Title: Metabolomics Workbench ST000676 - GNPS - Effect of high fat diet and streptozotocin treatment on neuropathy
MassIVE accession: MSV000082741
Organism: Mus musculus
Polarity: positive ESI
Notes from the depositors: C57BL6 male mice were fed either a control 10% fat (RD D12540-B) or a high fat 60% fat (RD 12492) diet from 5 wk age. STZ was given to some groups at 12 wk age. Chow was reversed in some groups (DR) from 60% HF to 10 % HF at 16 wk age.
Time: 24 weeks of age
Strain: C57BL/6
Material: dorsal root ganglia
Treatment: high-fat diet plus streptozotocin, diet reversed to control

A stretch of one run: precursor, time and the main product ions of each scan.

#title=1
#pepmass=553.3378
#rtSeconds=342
m/z|Abundance
102.1293|2
285.2499|3
313.1801|19
441.2051|7
441.2231|2
497.2763|100
535.5127|8

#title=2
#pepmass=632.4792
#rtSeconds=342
m/z|Abundance
102.1280|16
279.1538|3
354.3691|16
354.4097|100
576.4092|5
597.4301|2
632.4843|67

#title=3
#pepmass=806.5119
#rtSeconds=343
m/z|Abundance
124.9973|5
184.0736|100
185.0748|15
186.0785|7
326.3796|7
405.3773|6
452.4095|6
621.5114|8
665.5193|7
719.4669|40
803.9545|6

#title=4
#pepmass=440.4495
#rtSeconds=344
m/z|Abundance
59.0634|3
115.0744|6
125.0938|10
180.9846|4
282.3131|3
296.3308|100
298.3066|3
312.3235|2
382.4020|11
382.4313|2
394.4062|2
408.4220|4
422.4088|12
422.4478|3
423.3931|7
423.4318|9

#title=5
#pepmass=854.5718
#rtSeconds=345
m/z|Abundance
184.0723|13
577.5167|20
671.4947|1
795.4756|1
795.5061|1
837.5499|3
851.8310|1
854.5680|100

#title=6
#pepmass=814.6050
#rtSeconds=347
m/z|Abundance
184.0733|11
628.5306|2
629.5416|11
672.5060|3
673.5124|12
756.5530|100

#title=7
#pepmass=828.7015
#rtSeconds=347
m/z|Abundance
184.0705|3
298.3470|100
313.2757|7
551.5021|9
569.5118|4
569.5634|4
645.4823|4
731.6308|7
748.5969|8
748.6405|2
769.4820|4
772.6674|3
811.5870|3

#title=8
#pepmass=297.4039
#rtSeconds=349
m/z|Abundance
121.0281|4
122.0337|3
149.0235|100
150.0276|97
196.1082|5
205.0848|9
206.0861|19
280.1634|27

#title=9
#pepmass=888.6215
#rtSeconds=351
m/z|Abundance
184.0713|3
341.3054|6
342.3060|5
611.5366|3
627.5295|16
628.5372|100
703.5657|21
830.5663|45

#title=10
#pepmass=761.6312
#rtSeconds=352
m/z|Abundance
184.0730|26
576.5054|2
703.5756|100

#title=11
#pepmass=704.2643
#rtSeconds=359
m/z|Abundance
86.0981|2
125.0007|3
184.0733|100
185.0763|19
686.5704|4

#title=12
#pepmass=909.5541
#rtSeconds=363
m/z|Abundance
184.0746|7
185.0744|4
283.0172|8
298.3419|27
299.3393|4
299.3522|4
627.5461|3
629.5365|4
630.5525|10
631.5431|10
631.5634|18
632.5668|49
649.5046|3
734.5463|4
735.5568|12
808.5771|3
808.6293|3
849.4814|6
909.5632|100

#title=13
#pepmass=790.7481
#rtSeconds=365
m/z|Abundance
184.0737|15
369.3537|2
603.5388|3
604.5390|5
605.5436|28
649.5190|3
732.5545|100

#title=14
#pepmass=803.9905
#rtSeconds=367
m/z|Abundance
184.0725|35
264.2645|3
339.2895|14
341.3703|2
410.4669|3
412.4252|5
413.2690|53
413.4278|15
599.4918|5
603.5168|3
603.5496|7
604.5467|65
605.5600|3
617.5460|20
618.5570|100
619.5625|9
621.4886|3
682.5596|12
716.5645|5
732.5409|7
745.5588|21
745.6023|7
782.5694|9
783.5419|7
783.5865|7
784.5972|7

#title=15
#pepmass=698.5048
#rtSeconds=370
m/z|Abundance
119.0852|1
237.2154|1
290.2839|1
309.2451|1
311.2571|33
337.2744|1
339.2912|1
388.2593|20
434.2656|3
557.4922|14
680.4976|1
681.4727|5
696.2670|1
698.5081|100

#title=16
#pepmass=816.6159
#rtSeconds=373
m/z|Abundance
184.0735|13
629.5571|2
630.5526|3
631.5571|17
758.5712|100

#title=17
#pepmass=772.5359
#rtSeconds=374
m/z|Abundance
265.2525|1
290.2817|1
336.2893|5
339.2896|31
385.2723|20
388.2587|10
419.2571|1
434.2644|3
506.2866|1
508.2831|2
587.5416|3
629.5412|1
631.5079|7
754.5323|2
758.5760|1
772.5385|100

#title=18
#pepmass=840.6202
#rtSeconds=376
m/z|Abundance
184.0735|7
563.5406|3
581.5486|2
655.5642|17
699.5342|100
760.6318|3
782.5695|57

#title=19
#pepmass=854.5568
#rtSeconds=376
m/z|Abundance
184.0721|1
594.5809|4
612.5900|8
649.5071|1
649.5364|1
669.5601|1
671.4967|13
774.6052|1
774.6456|4
782.5704|1
795.5002|13
837.6226|1
851.8308|1
854.5660|100

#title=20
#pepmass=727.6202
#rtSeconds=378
m/z|Abundance
262.2532|19
263.2557|14
528.5166|2
529.5176|12
531.5334|2
546.5267|8
547.5291|40
565.5402|5
709.5817|100

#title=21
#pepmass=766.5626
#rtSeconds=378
m/z|Abundance
579.5326|2
580.5408|5
581.5414|10
623.5044|6
624.5087|11
625.5128|100

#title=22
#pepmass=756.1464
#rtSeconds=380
m/z|Abundance
184.0733|100
185.0722|7
287.2302|8
336.3283|4
341.2985|5
573.4791|3
627.5269|69
627.5624|19
696.4703|6
738.5665|4
738.5856|11
739.5123|15
739.5392|21

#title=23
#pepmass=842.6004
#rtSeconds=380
m/z|Abundance
184.0729|11
655.5649|12
656.5691|20
657.5725|100
699.5358|6
700.5386|11
701.5410|91
784.5850|88

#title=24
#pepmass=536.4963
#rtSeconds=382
m/z|Abundance
250.2556|8
256.2622|3
262.2527|71
264.2702|3
280.2600|8
281.0497|3
488.4810|3
500.4762|11
518.4923|100
536.5014|21

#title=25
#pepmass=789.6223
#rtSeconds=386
m/z|Abundance
184.0721|9
603.5339|11
604.5384|100
605.5480|26
648.5074|5
731.6095|6
746.4794|2

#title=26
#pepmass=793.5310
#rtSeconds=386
m/z|Abundance
184.0723|7
605.5518|4
606.5530|34
607.5555|30
608.5588|100
651.5294|2
652.5344|25

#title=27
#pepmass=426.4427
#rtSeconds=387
m/z|Abundance
59.0627|31
285.2401|7
296.3026|2
338.3445|1
338.3872|7
352.3872|6
368.3906|49
370.3290|2
385.2763|3
409.3913|3
409.4039|5
409.4256|1
426.4422|100

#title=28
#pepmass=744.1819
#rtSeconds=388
m/z|Abundance
601.5194|12
602.5227|67
603.5257|100

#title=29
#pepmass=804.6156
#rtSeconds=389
m/z|Abundance
184.0732|12
605.5479|100
619.5582|3
621.4859|2
746.5692|71

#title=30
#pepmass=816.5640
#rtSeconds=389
m/z|Abundance
184.0727|6
631.5657|66
675.5342|69
758.5675|7
816.5671|100

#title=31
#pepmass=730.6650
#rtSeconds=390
m/z|Abundance
184.0727|10
340.3935|100
533.4995|3
568.5557|2
730.6660|18

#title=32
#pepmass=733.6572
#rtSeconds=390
m/z|Abundance
86.0973|2
124.9994|5
184.0727|100
185.0756|51
186.0772|24
715.6021|11
731.2673|6

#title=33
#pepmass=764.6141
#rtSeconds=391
m/z|Abundance
184.0733|17
579.5347|100
601.5197|3
623.5026|90
649.5213|2
706.5330|2
721.4766|7
764.6102|97

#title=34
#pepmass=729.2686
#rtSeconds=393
m/z|Abundance
184.0738|28
253.2709|4
264.2669|27
265.2725|50
266.2714|22
267.2712|15
282.2775|3
283.2872|9
313.2778|12
339.2798|7
391.2723|17
536.5289|8
547.5187|22
547.5503|11
548.5239|26
548.5479|10
549.4952|25
549.5395|100
550.5444|3
565.5290|19
566.5418|11
566.5618|26
567.5443|20
567.5699|48
588.4958|4
669.4459|2
711.5723|5
727.2964|7

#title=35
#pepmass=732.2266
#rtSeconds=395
m/z|Abundance
124.9994|3
184.0729|100
185.0760|15
591.5291|2
714.5975|4

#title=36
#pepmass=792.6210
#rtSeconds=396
m/z|Abundance
184.0729|42
365.3054|2
605.5491|9
606.5534|12
607.5572|56
651.5337|41
734.5692|100

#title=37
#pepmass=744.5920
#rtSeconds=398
m/z|Abundance
184.0735|24
236.2374|1
252.2690|1
264.2690|8
282.2798|1
534.5253|3
546.5248|17
548.5416|2
564.5355|20
582.5448|2
603.5263|5
726.5888|48
744.5908|100

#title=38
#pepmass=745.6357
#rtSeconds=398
m/z|Abundance
184.0734|57
185.0762|8
264.2692|10
265.2721|8
535.5292|5
546.5247|6
547.5258|26
549.5464|3
564.5323|6
565.5353|34
583.5511|3
604.5275|4
727.5924|100

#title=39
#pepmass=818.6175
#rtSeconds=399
m/z|Abundance
184.0738|15
633.5760|3
677.5532|5
760.5865|100
818.6182|45

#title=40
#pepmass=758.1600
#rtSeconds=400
m/z|Abundance
124.9992|3
184.0724|100
185.0758|9

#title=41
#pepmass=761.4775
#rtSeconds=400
m/z|Abundance
86.0974|5
124.9992|12
166.0621|2
184.0722|100
184.8566|7
184.9624|6
185.0743|40
496.3389|4
497.3440|5
505.3466|3
578.5214|3
759.1585|24

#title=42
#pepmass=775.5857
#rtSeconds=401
m/z|Abundance
292.3015|3
293.3003|4
306.2855|2
338.3082|4
339.2874|27
340.2926|18
385.2740|83
386.2775|100
390.2762|46
391.2804|38
464.3075|2
508.2809|4
509.2823|5
634.5250|52
757.5279|7
773.0877|4

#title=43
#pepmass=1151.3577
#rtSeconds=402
m/z|Abundance
184.0752|6
577.5134|3
723.4963|9
760.5846|72
761.5837|5
761.6126|3
782.5649|100
783.5734|8
1151.3646|28

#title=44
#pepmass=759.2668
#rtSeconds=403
m/z|Abundance
184.0736|100
185.0765|16
186.0781|3
339.2906|3
340.2909|2
605.5512|15
727.5460|3
734.5732|4
735.5814|4
741.6289|3
756.5663|5
757.5643|5

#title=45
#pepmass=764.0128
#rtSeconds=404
m/z|Abundance
86.0983|2
125.0003|4
184.0735|100
185.0768|41
186.0784|30
187.0813|4
761.1503|3

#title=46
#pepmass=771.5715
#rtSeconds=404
m/z|Abundance
184.0738|13
262.2523|10
263.2561|6
561.5468|4
572.5399|5
573.5447|28
575.5583|4
590.5514|6
591.5540|33
609.5655|3
630.5468|4
752.6042|2
753.6086|100
760.5886|15

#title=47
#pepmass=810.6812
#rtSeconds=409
m/z|Abundance
125.0001|6
184.0729|100
524.3703|4
792.6721|4
808.0138|9

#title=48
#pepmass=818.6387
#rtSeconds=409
m/z|Abundance
184.0732|13
633.5773|4
677.5489|14
760.5852|100

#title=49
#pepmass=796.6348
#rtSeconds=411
m/z|Abundance
184.0734|4
607.5673|12
616.5792|4
653.5457|15
654.5504|16
655.5569|100
778.6230|6

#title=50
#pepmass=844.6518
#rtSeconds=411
m/z|Abundance
184.0738|12
659.5995|4
703.5663|15
786.6037|100
844.6461|34

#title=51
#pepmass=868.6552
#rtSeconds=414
m/z|Abundance
184.0735|10
683.5969|47
727.5704|2
788.6928|2
810.6030|100
